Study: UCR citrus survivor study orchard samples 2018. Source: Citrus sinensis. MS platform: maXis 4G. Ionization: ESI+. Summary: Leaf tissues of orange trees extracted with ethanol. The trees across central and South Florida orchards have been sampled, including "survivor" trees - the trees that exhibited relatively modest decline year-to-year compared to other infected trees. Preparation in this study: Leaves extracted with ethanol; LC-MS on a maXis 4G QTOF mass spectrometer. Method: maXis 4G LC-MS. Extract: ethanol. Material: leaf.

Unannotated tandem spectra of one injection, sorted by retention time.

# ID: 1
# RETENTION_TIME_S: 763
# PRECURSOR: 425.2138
121.0616/13%
123.0418/30%
123.1154/13%
137.0559/23%
149.0942/30%
163.1135/13%
165.0931/56%
166.9991/13%
175.1113/19%
183.1140/14%
191.1038/27%
192.1096/13%
205.1231/31%
237.1171/35%
278.1306/13%
295.1347/16%
323.1726/16%
351.1778/14%
383.3634/14%
423.1962/43%
423.2361/28%
425.2151/100%

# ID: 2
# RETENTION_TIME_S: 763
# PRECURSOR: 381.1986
95.0108/8%
123.0453/8%
133.1010/9%
137.0647/8%
140.1156/9%
154.0213/8%
201.9841/8%
209.0755/12%
229.0474/10%
241.0518/8%
257.0752/22%
271.0931/16%
286.1525/9%
299.1520/8%
307.1474/9%
313.1438/100%
314.1399/8%
315.1471/18%
325.1547/10%
332.8206/9%
379.1732/27%
379.2173/15%

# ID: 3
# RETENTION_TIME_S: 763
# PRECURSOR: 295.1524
90.9749/23%
124.0891/29%
147.0714/23%
158.9629/48%
163.0715/27%
176.9704/29%
191.1029/22%
193.0842/24%
195.0981/29%
221.1148/21%
235.0966/27%
235.1289/55%
236.0965/23%
237.1108/65%
238.1140/23%
241.0876/24%
259.0465/26%
259.9887/28%
271.9883/25%
273.1023/33%
293.1358/100%
293.1764/81%

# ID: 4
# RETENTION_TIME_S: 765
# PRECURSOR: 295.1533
81.0709/15%
97.0624/10%
111.1190/10%
116.0700/9%
123.0391/8%
135.0822/11%
158.9583/9%
159.0477/8%
166.0762/13%
186.0699/10%
195.1119/9%
213.0523/26%
214.8805/9%
223.0947/11%
235.1263/18%
237.1132/22%
247.1602/9%
256.2600/11%
293.1380/20%
293.1700/14%
293.2120/11%
295.1537/100%

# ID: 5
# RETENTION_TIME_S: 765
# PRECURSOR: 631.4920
135.1161/8%
137.1313/6%
223.0628/11%
267.1665/8%
291.1964/7%
309.1244/13%
319.2238/7%
371.1010/8%
383.2189/9%
413.3145/8%
447.2190/6%
499.2768/6%
561.1425/8%
615.5490/11%
627.5188/7%
628.3442/9%
628.4459/11%
629.3154/17%
629.4250/7%
629.4708/7%
629.5371/25%
631.4885/100%

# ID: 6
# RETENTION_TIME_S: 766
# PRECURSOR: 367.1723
113.0563/13%
121.0654/11%
143.0314/13%
153.0542/17%
165.0902/22%
181.0806/14%
187.2330/13%
207.1238/11%
209.0818/23%
210.0683/12%
231.0937/16%
235.0999/14%
237.1131/22%
247.0187/14%
253.1099/12%
271.1119/15%
277.1492/13%
307.1486/12%
307.1922/12%
365.1660/44%
365.2166/29%
367.1704/100%

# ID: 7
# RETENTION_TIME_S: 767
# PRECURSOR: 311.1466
83.0115/30%
83.0489/28%
97.0630/32%
121.0644/30%
144.9993/29%
149.0638/29%
159.9916/31%
160.9507/34%
163.0748/30%
179.0676/30%
181.0817/100%
184.0845/32%
189.9998/32%
194.0954/28%
213.0524/50%
237.1064/83%
243.0589/32%
250.9287/43%
251.1322/35%
257.0818/30%
309.1312/60%
309.1642/49%

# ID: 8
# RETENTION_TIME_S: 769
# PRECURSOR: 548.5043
83.0826/7%
123.0406/18%
137.1308/5%
247.2445/6%
259.2416/14%
264.2684/8%
272.2626/16%
273.2639/7%
276.2689/100%
277.2670/18%
294.2724/15%
295.2904/7%
298.3492/9%
321.1450/5%
368.3165/7%
518.4999/11%
519.5079/6%
530.4992/20%
531.4927/15%
545.4860/7%
546.2598/7%
548.5075/58%

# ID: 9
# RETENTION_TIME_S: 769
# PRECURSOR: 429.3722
97.0978/19%
123.0412/34%
131.0469/11%
135.0765/22%
153.0561/19%
163.0719/20%
165.0914/50%
171.1139/30%
175.1160/16%
189.1312/16%
195.0905/12%
205.1211/23%
207.1027/16%
213.1123/12%
217.0809/13%
220.1453/13%
251.1004/20%
253.1008/13%
267.1236/13%
323.1634/12%
427.2245/37%
429.3770/100%

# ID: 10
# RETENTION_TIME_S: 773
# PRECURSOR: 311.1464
81.0261/15%
95.0467/23%
97.1033/18%
109.0972/14%
123.0832/16%
137.0578/30%
147.0419/15%
155.0837/12%
179.0692/27%
181.0106/20%
185.0629/13%
190.9799/13%
237.1077/33%
251.0723/22%
253.1392/13%
253.1846/12%
255.1175/16%
264.0688/14%
270.0560/16%
309.1387/62%
309.1652/54%
311.1419/100%

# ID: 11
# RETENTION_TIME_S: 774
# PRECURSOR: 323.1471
101.0593/4%
107.0836/4%
121.1026/4%
123.0424/4%
125.0205/4%
139.0750/4%
165.0689/5%
166.0751/4%
169.0487/4%
235.1382/7%
241.0463/6%
252.0650/4%
259.9015/4%
277.9091/5%
281.0787/26%
285.1093/5%
294.0786/5%
299.0882/12%
307.1759/4%
321.0989/4%
321.1714/14%
323.1451/100%

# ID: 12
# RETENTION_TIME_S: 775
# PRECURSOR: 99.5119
78.9976/41%
85.9094/4%
88.0039/40%
89.0018/26%
97.0093/100%
97.0869/4%
98.0052/42%

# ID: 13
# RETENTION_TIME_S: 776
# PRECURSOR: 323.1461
111.0848/4%
149.0224/4%
153.0479/4%
168.0685/5%
185.0547/4%
193.0858/5%
199.0307/4%
201.0549/7%
202.1759/5%
228.9007/4%
237.1024/4%
238.1535/4%
241.0485/6%
253.0833/7%
255.0580/8%
261.8995/8%
267.1170/4%
279.9085/4%
281.0764/11%
300.0970/5%
321.1617/15%
323.1465/100%

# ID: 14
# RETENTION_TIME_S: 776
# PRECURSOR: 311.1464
112.0139/8%
123.0420/17%
137.0573/11%
153.0564/8%
169.0495/14%
181.0816/10%
195.0963/10%
211.0652/7%
215.0673/13%
221.1211/8%
233.9801/9%
238.1575/8%
243.0641/15%
245.0865/14%
250.8508/8%
255.0616/13%
257.0769/15%
269.0811/17%
290.0129/8%
309.1315/29%
309.1706/24%
311.1434/100%

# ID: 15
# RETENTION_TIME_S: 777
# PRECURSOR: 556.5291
95.0832/8%
179.1102/7%
229.0867/27%
252.2729/12%
253.1022/8%
257.2690/8%
264.2664/22%
265.2742/13%
269.1397/7%
282.2744/30%
298.2736/8%
300.2901/22%
407.2159/7%
520.5106/11%
538.5229/61%
539.5229/19%
540.5438/7%
553.2590/12%
553.3000/7%
554.2162/20%
554.3016/13%
556.5340/100%

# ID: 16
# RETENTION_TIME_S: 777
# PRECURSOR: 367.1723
88.0744/18%
122.0576/19%
123.0419/44%
137.0595/18%
138.0641/27%
165.0915/14%
177.0894/19%
179.0772/34%
179.1134/17%
181.0832/16%
197.0749/16%
209.0838/30%
237.1086/67%
239.0806/15%
256.2651/16%
279.1190/15%
291.2007/18%
295.1573/17%
365.1515/52%
365.1935/68%
365.2354/24%
367.1759/100%

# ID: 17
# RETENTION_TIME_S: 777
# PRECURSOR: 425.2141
107.0866/27%
123.0412/24%
124.0429/27%
165.0901/15%
195.1004/27%
196.0047/15%
198.0586/18%
203.1815/17%
209.0759/16%
218.0316/16%
223.1050/16%
225.0403/15%
237.1183/24%
237.1527/19%
247.1707/15%
269.1376/15%
293.1371/15%
295.1502/22%
309.1654/18%
423.1920/56%
423.2398/42%
425.2177/100%

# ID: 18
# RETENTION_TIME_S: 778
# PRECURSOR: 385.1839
81.0711/15%
123.0417/77%
152.0408/15%
173.0579/15%
193.0957/32%
197.0759/33%
206.0918/18%
213.0523/21%
221.1177/16%
223.1281/19%
256.1270/23%
258.0889/24%
263.1334/18%
303.3178/23%
338.3427/35%
345.2440/40%
363.9826/15%
383.1639/30%
383.2070/96%
383.2929/15%
383.3231/31%
385.1829/100%

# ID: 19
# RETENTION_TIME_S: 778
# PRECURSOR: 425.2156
123.0411/66%
133.1000/15%
135.0383/15%
135.9880/16%
137.0573/79%
138.0666/18%
165.0890/36%
169.0901/16%
187.1111/16%
193.1175/20%
197.0822/19%
229.1567/16%
265.0543/15%
284.8214/15%
293.1333/24%
295.1479/28%
317.1495/15%
351.1719/15%
396.2219/15%
423.1998/64%
423.2563/19%
425.2209/100%

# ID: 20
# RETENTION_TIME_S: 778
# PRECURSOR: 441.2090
123.0412/51%
125.0184/11%
137.0548/22%
149.1346/11%
177.0877/15%
191.1097/16%
197.0766/12%
207.0972/13%
222.1622/10%
223.0914/15%
225.0678/10%
249.1155/18%
269.1299/11%
307.1125/15%
307.9998/10%
310.1342/10%
351.2162/12%
379.1896/14%
379.2199/16%
422.1551/13%
439.2224/62%
441.2110/100%

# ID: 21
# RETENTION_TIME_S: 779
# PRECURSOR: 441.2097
80.0245/15%
123.0425/42%
124.0424/26%
137.0580/23%
164.0814/17%
173.0173/21%
190.0155/17%
197.0724/20%
209.0826/28%
221.1219/15%
224.1371/17%
237.1101/29%
249.1090/27%
251.1252/23%
269.1450/19%
280.1580/20%
311.1488/21%
321.1672/17%
339.1439/16%
382.1814/17%
439.2232/59%
441.2111/100%

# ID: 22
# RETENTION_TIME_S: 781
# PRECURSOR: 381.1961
121.0632/11%
123.0412/22%
137.0569/20%
139.0378/11%
177.0885/10%
209.0759/14%
223.0964/11%
256.1342/14%
257.0734/14%
295.1518/11%
313.1442/100%
314.0897/10%
314.1466/28%
321.1668/12%
323.1465/11%
325.1422/15%
379.0818/10%
379.1685/16%
379.2070/30%
379.2504/13%
379.3865/9%
381.1924/44%

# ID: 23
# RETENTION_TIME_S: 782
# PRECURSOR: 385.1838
97.0627/11%
109.1027/11%
121.0602/24%
123.0426/20%
125.0233/23%
137.0593/22%
165.1283/10%
167.0566/17%
169.1052/13%
179.1168/10%
181.0857/14%
196.0701/17%
197.0466/10%
213.0560/15%
225.0700/13%
237.1117/28%
253.1110/19%
255.1244/32%
269.1139/12%
383.1633/36%
383.2071/31%
385.1820/100%

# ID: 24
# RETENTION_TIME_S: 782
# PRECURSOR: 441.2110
83.0096/19%
116.0727/18%
121.0594/31%
123.0414/50%
123.1204/17%
153.1270/15%
179.0655/17%
181.0857/26%
193.1195/16%
195.1031/20%
197.0788/19%
205.1162/16%
237.1161/27%
237.1412/16%
266.1100/16%
295.1497/21%
311.1437/38%
343.1244/17%
417.9007/17%
439.1999/71%
439.2342/38%
441.2112/100%

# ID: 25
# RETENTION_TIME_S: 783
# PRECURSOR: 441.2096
93.0297/18%
123.0452/33%
137.0571/49%
139.0816/20%
193.0846/44%
195.0716/20%
209.0768/19%
211.0932/22%
212.0931/18%
221.1129/45%
236.1426/19%
251.1310/36%
295.1565/25%
311.1515/25%
335.1894/19%
351.1978/29%
359.0341/31%
367.1951/20%
380.2249/20%
392.9086/18%
439.2057/79%
441.2098/100%

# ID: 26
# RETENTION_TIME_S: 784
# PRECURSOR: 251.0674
109.1054/100%
113.0637/59%
119.9745/50%
120.0792/41%
125.0233/38%
193.0836/97%
194.0815/32%
195.0307/17%
195.0948/49%
195.1193/17%
220.1153/47%
233.2253/49%

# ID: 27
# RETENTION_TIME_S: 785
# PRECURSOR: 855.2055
224.1010/4%
225.0502/4%
267.0040/8%
281.0477/10%
285.0084/5%
299.0598/5%
301.0615/10%
335.2563/4%
355.0734/12%
356.0701/10%
357.0711/16%
358.0665/5%
371.0942/12%
372.0992/9%
375.0984/4%
403.1267/4%
430.0840/4%
445.1214/8%
547.3204/5%
851.5543/5%
853.6155/5%
855.2057/100%

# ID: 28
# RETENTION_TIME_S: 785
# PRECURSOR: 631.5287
109.0992/17%
137.0539/16%
151.1492/14%
251.1228/13%
261.2216/36%
275.2356/15%
281.0516/22%
311.1516/16%
335.2661/43%
340.1159/24%
353.3059/22%
393.3083/15%
411.3332/12%
491.3755/17%
613.5149/16%
614.5173/18%
628.4736/15%
628.5267/18%
629.3053/24%
629.4995/14%
629.5486/45%
631.5254/100%

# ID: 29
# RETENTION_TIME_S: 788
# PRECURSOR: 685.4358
101.0713/4%
123.0395/9%
197.0780/8%
223.1014/5%
235.1309/5%
271.1312/4%
297.0811/4%
299.2512/4%
329.1691/5%
367.2184/6%
413.1764/6%
415.1841/5%
418.2133/4%
558.0107/5%
559.4714/14%
560.4792/5%
599.7562/5%
682.5730/6%
683.3240/7%
683.5242/5%
683.5651/7%
685.4387/100%

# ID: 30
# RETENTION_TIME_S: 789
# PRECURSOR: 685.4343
91.0531/5%
109.0965/6%
197.0528/5%
235.1227/8%
237.1075/7%
259.1027/5%
295.0287/8%
302.2535/6%
310.3105/7%
311.1480/5%
325.1639/6%
389.2365/6%
407.1374/5%
491.2994/5%
559.4778/16%
625.5357/6%
681.6097/5%
682.5737/12%
682.6162/6%
683.3499/10%
683.5627/7%
685.4347/100%

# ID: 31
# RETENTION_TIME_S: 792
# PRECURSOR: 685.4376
99.0439/12%
179.0707/7%
190.9993/7%
237.1113/7%
275.1021/7%
325.1714/7%
337.2746/7%
369.1939/9%
433.1876/8%
441.3222/7%
490.8176/7%
559.4713/21%
560.4792/14%
567.4666/8%
648.3551/8%
682.3232/9%
682.5698/7%
683.2537/7%
683.3400/16%
683.5456/9%
683.6358/7%
685.4340/100%

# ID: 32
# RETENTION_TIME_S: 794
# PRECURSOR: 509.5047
123.0417/41%
209.0778/37%
221.1160/28%
251.0651/34%
254.2479/95%
255.2506/43%
256.2670/29%
265.0890/36%
267.1366/23%
281.0771/91%
281.3054/36%
282.2792/58%
299.0806/27%
299.3103/23%
300.3070/21%
310.3083/29%
324.1580/21%
407.2092/21%
507.1728/41%
507.2458/38%
507.2794/22%
509.5004/100%

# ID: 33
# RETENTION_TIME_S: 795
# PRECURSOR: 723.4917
105.0712/9%
148.9999/14%
155.0078/6%
161.1323/7%
173.1341/6%
243.2119/8%
261.2182/7%
311.1423/9%
335.2618/13%
575.5029/14%
595.4750/100%
596.4744/29%
597.4847/14%
598.4880/8%
685.4318/10%
686.4379/11%
719.5561/8%
720.4614/7%
720.5624/17%
721.4983/8%
721.5740/7%
723.4912/62%

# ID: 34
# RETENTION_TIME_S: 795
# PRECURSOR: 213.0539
80.9470/5%
96.0760/16%
96.1152/9%
116.9663/32%
135.1141/18%
139.9965/13%
143.9670/28%
157.9978/6%
175.0387/8%
183.0846/28%
185.0662/22%
213.0569/100%

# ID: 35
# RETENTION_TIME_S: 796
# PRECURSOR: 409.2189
81.0686/27%
85.0682/16%
118.9668/15%
121.1040/17%
123.0420/23%
123.0772/15%
179.0664/65%
203.1047/25%
209.0769/25%
219.1106/15%
223.0939/35%
246.0803/16%
263.1756/25%
268.1270/21%
279.1572/25%
280.1286/19%
281.1405/17%
349.1794/21%
392.1717/15%
407.2070/93%
407.2328/91%
409.2235/100%

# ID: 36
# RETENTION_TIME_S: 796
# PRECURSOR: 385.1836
80.9467/18%
85.1010/8%
95.0877/17%
123.0411/39%
135.1159/13%
137.0558/23%
151.0688/8%
163.0749/13%
177.0900/22%
179.0640/12%
181.0836/16%
183.0635/25%
195.0973/14%
253.1145/12%
255.1230/43%
271.0988/8%
301.2962/8%
309.1511/9%
315.3033/8%
383.1725/60%
383.3643/39%
385.1863/100%

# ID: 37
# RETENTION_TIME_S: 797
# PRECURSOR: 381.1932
121.0663/11%
123.0391/32%
123.1145/14%
135.0764/15%
137.0567/24%
161.1373/15%
175.0386/14%
177.0858/12%
181.0839/33%
196.1087/12%
197.0774/12%
209.0839/15%
256.0812/14%
257.0783/26%
271.0969/27%
295.1514/17%
313.1437/68%
314.1491/12%
319.2191/12%
379.1935/22%
379.2405/30%
381.1936/100%

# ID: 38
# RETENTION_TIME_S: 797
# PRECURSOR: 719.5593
148.9961/9%
183.0398/3%
261.2319/3%
321.2928/3%
335.2614/3%
381.1833/4%
411.2841/6%
433.3299/3%
443.1906/3%
467.2555/3%
575.5074/10%
576.4946/3%
591.4939/4%
595.4726/34%
596.4769/12%
597.4832/5%
598.4892/3%
663.4663/3%
716.6123/3%
717.5547/5%
717.6742/4%
719.5578/100%

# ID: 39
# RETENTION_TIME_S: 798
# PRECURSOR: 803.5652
93.0321/5%
99.0475/5%
123.0410/6%
131.0844/5%
137.0557/6%
161.1317/5%
217.1240/28%
256.1337/5%
257.9877/5%
271.1278/6%
339.2860/5%
355.1832/7%
437.2644/5%
451.3091/6%
461.1223/5%
487.4094/5%
521.3080/28%
523.3160/19%
746.4741/7%
799.6621/5%
801.6467/5%
803.5630/100%

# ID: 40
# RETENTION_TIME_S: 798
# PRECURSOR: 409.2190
107.0468/15%
154.0738/14%
168.9928/15%
185.0553/15%
207.0997/33%
235.1352/31%
236.1411/22%
261.1005/15%
271.2128/19%
281.1329/15%
295.1070/15%
295.1497/17%
323.1468/23%
331.8378/18%
345.2478/18%
347.1922/15%
349.2021/30%
351.1797/28%
407.1320/17%
407.1982/78%
407.2415/50%
409.2196/100%

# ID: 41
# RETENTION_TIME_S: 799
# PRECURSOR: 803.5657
123.0407/2%
139.0737/3%
217.1176/2%
237.1160/3%
297.1414/3%
335.2721/3%
337.1299/2%
337.2804/2%
385.2518/3%
411.2459/3%
415.1960/2%
441.2104/2%
521.3123/8%
522.3062/2%
523.3208/13%
551.2154/3%
745.4727/3%
801.4985/3%
801.5489/3%
801.6045/2%
801.7318/3%
803.5648/100%

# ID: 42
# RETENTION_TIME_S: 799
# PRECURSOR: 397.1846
123.0414/42%
136.0485/22%
155.0673/19%
166.0507/38%
169.0497/25%
181.0833/36%
193.0946/20%
195.0980/30%
209.0796/33%
237.1135/20%
251.0872/27%
265.1033/29%
267.1178/27%
292.0515/20%
305.0152/18%
328.1940/20%
335.1408/19%
335.1848/26%
395.1748/39%
395.2114/59%
395.2786/32%
397.1874/100%

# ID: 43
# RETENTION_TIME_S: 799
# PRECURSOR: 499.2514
123.0410/28%
178.9445/18%
181.0816/69%
211.0925/23%
223.0945/26%
233.1482/19%
237.1060/25%
239.1310/18%
250.1225/30%
253.1060/20%
259.1014/26%
308.1492/31%
313.1593/28%
351.2067/23%
367.1728/30%
435.2148/20%
456.2245/23%
495.7166/20%
496.2395/31%
497.2324/100%
497.2820/68%
499.2489/89%

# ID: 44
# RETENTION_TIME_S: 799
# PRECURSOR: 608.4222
98.0670/3%
115.0769/4%
123.0414/11%
151.0743/5%
181.0832/6%
208.9224/3%
216.0229/4%
279.1193/3%
283.1231/6%
300.1552/4%
338.1391/4%
345.2059/3%
349.1440/4%
353.2830/3%
565.3845/4%
568.9957/3%
592.4443/3%
605.2680/3%
605.4069/7%
606.4073/4%
606.7046/4%
608.4218/100%

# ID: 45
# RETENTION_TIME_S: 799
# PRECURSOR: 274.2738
107.9675/41%
115.0455/38%
129.0898/48%
157.0842/41%
177.0619/41%
188.8957/31%
195.1362/35%
202.0880/63%
203.0918/34%
205.0462/35%
213.0506/48%
213.1247/59%
227.0596/37%
229.0959/29%
232.2500/33%
237.1871/27%
251.8622/36%
255.1630/55%
256.1363/100%
267.0671/35%
269.8631/37%
272.3356/30%

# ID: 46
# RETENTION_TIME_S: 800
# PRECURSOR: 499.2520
81.0274/18%
95.0510/21%
123.0428/44%
137.0563/19%
149.0302/18%
150.0542/20%
165.0486/19%
181.0768/22%
183.0777/27%
198.1098/21%
217.1009/19%
223.0945/23%
237.1057/22%
237.1487/18%
283.1147/23%
299.1521/29%
367.1718/23%
402.0553/18%
496.3013/19%
497.2375/100%
497.3001/54%
499.2552/80%

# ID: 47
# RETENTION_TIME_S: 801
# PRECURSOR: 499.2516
121.0610/16%
123.0406/29%
137.0553/18%
157.0106/12%
169.0508/18%
177.0871/15%
179.0636/14%
179.1055/20%
181.0772/15%
191.0929/12%
237.1111/15%
244.0635/14%
258.2968/13%
259.0943/13%
307.1534/12%
443.2153/12%
463.1663/15%
496.2776/19%
497.2346/100%
497.3067/21%
497.3627/18%
499.2573/49%

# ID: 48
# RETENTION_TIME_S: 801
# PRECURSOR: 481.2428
86.9795/12%
123.0444/19%
123.1221/13%
149.0573/20%
153.0536/16%
171.0563/9%
178.1726/11%
181.0845/19%
182.8954/9%
195.0604/9%
213.0642/11%
237.1140/14%
251.0669/100%
251.1226/11%
252.0697/14%
269.0781/21%
478.2878/12%
479.1940/17%
479.2169/15%
479.2557/30%
479.3406/27%
481.2464/41%

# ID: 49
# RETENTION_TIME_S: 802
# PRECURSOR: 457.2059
98.0290/15%
109.0635/16%
123.0416/85%
175.1492/28%
186.0633/15%
189.8848/15%
193.2333/15%
195.0988/15%
197.0848/17%
218.0468/17%
229.0919/47%
237.0672/15%
237.1075/18%
249.1462/18%
283.0354/18%
291.1186/17%
325.1603/16%
401.0497/15%
436.4131/19%
455.1985/53%
455.2278/100%
457.2126/45%

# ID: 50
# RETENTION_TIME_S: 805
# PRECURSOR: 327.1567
123.0430/4%
137.0569/3%
183.0768/3%
211.0766/3%
213.0557/5%
225.0962/4%
227.0683/4%
239.0692/19%
241.0497/13%
243.0556/4%
253.0783/6%
255.0649/4%
259.0990/6%
261.8969/5%
271.0940/22%
285.1143/10%
286.1219/3%
297.1109/12%
312.1297/3%
325.1354/4%
325.1660/10%
327.1600/100%

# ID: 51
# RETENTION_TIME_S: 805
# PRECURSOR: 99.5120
78.9974/16%
88.0031/67%
89.0011/24%
93.0018/21%
97.0091/100%
98.0078/36%

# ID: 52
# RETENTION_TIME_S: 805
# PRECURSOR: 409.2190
97.0634/12%
121.0285/13%
123.0382/23%
137.0606/16%
166.0835/19%
168.0969/9%
173.0127/11%
179.0672/10%
181.0874/10%
193.0796/27%
236.1304/11%
237.1161/13%
254.1120/10%
287.2350/11%
291.1609/15%
361.0404/12%
361.2003/9%
369.1229/11%
379.1696/10%
407.2036/49%
407.2373/28%
409.2189/100%

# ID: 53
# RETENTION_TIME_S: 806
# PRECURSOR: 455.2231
123.0451/29%
125.0609/17%
137.0570/39%
163.0698/17%
164.0818/21%
179.0691/21%
193.0829/16%
211.0938/25%
215.1422/18%
229.0868/45%
237.1075/21%
259.2554/15%
269.1382/33%
285.1293/17%
295.1605/16%
339.1485/22%
349.1919/17%
369.1985/16%
397.1808/23%
453.2111/55%
453.3319/28%
455.2222/100%

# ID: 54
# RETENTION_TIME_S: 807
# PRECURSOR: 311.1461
101.0583/8%
116.9842/8%
123.0396/17%
134.0602/8%
151.0790/10%
177.0911/9%
181.0827/11%
182.0840/9%
185.0626/8%
192.1827/8%
193.0874/15%
195.0998/7%
202.0179/9%
207.0979/11%
207.1495/9%
223.1198/11%
251.1242/19%
255.0604/13%
268.9989/10%
271.0964/10%
309.1334/84%
311.1490/100%

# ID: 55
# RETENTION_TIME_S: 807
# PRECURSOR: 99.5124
83.9949/9%
88.0035/54%
96.8941/9%
97.0100/100%
98.0065/10%

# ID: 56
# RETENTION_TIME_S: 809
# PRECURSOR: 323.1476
127.0819/3%
179.0713/5%
181.0803/3%
191.0676/3%
203.1604/3%
213.0512/3%
220.8662/3%
228.0768/3%
259.9043/4%
261.8931/3%
265.1079/3%
271.0984/3%
280.1189/3%
281.0815/17%
282.0786/3%
294.0749/4%
299.0939/4%
321.1421/5%
321.1692/15%
321.2287/4%
321.2519/4%
323.1485/100%

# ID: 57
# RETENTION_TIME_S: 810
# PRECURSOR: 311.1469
80.0214/9%
82.0175/9%
112.0183/9%
123.0465/20%
163.0778/15%
165.0553/18%
181.0823/17%
193.0823/12%
197.0860/9%
206.9886/13%
212.0775/9%
237.1146/39%
238.1173/11%
242.8221/11%
251.0752/14%
255.1208/11%
257.0821/17%
277.0844/9%
280.0639/12%
309.1324/73%
309.1650/24%
311.1437/100%

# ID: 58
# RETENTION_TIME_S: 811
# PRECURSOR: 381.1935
122.0329/16%
123.0409/38%
164.0793/12%
181.0843/17%
195.1022/21%
211.0956/12%
213.0570/15%
217.0440/12%
223.0893/13%
237.1118/21%
251.1274/16%
257.0819/25%
258.0849/23%
271.1006/31%
313.1431/100%
314.1490/36%
321.1365/20%
323.1522/16%
379.1183/16%
379.1759/37%
379.2131/31%
379.2467/39%

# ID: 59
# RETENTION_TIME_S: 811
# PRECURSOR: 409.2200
123.0394/31%
177.0821/17%
179.0632/19%
181.0339/17%
187.0474/19%
190.0930/30%
193.0825/35%
235.1267/25%
237.1145/35%
244.0815/19%
249.1398/18%
289.1475/21%
293.1279/18%
293.1778/18%
337.1719/24%
348.2685/17%
349.1977/24%
351.1835/18%
368.3985/20%
407.2083/100%
407.2350/66%
409.2251/69%

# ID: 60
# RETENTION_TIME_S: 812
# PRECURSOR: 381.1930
121.0287/11%
121.0631/13%
182.0798/11%
191.0669/15%
209.0752/16%
211.0942/11%
217.0530/14%
223.0938/26%
242.0580/11%
257.0765/28%
271.0981/16%
293.1349/14%
293.1765/16%
297.1101/16%
303.1464/11%
311.1440/16%
313.1408/82%
314.1541/18%
379.1619/43%
379.2094/18%
379.2496/20%
381.1941/100%

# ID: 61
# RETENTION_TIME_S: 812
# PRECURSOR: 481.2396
123.0421/22%
163.0753/9%
179.0716/10%
193.0871/17%
207.1079/9%
210.9529/11%
237.1141/11%
251.0681/100%
262.0671/8%
269.0793/33%
270.0864/9%
293.1423/10%
295.1564/16%
303.1181/9%
341.0768/8%
351.1540/9%
382.7459/8%
415.1961/11%
478.3172/14%
479.2185/20%
479.2572/30%
479.3656/11%

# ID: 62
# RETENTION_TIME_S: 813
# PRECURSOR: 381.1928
121.0638/9%
123.0401/18%
160.0320/9%
183.0608/18%
195.1076/11%
202.0625/14%
209.0774/14%
237.1059/9%
253.1096/11%
255.1242/15%
256.1308/9%
257.0811/23%
257.1514/9%
258.0848/12%
313.1481/94%
319.1512/11%
321.1233/9%
379.1342/11%
379.1744/28%
379.2141/13%
379.2486/11%
381.1923/100%

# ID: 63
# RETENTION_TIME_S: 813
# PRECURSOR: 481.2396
109.1006/12%
123.0392/27%
136.0531/9%
157.0909/11%
177.0854/11%
237.1143/13%
244.1859/10%
251.0687/100%
252.0685/10%
253.1040/11%
269.0793/23%
277.1429/16%
283.1228/9%
293.1359/18%
309.1320/19%
325.1691/11%
351.1754/9%
419.9813/9%
479.2124/19%
479.2558/24%
479.3443/16%
481.2376/40%
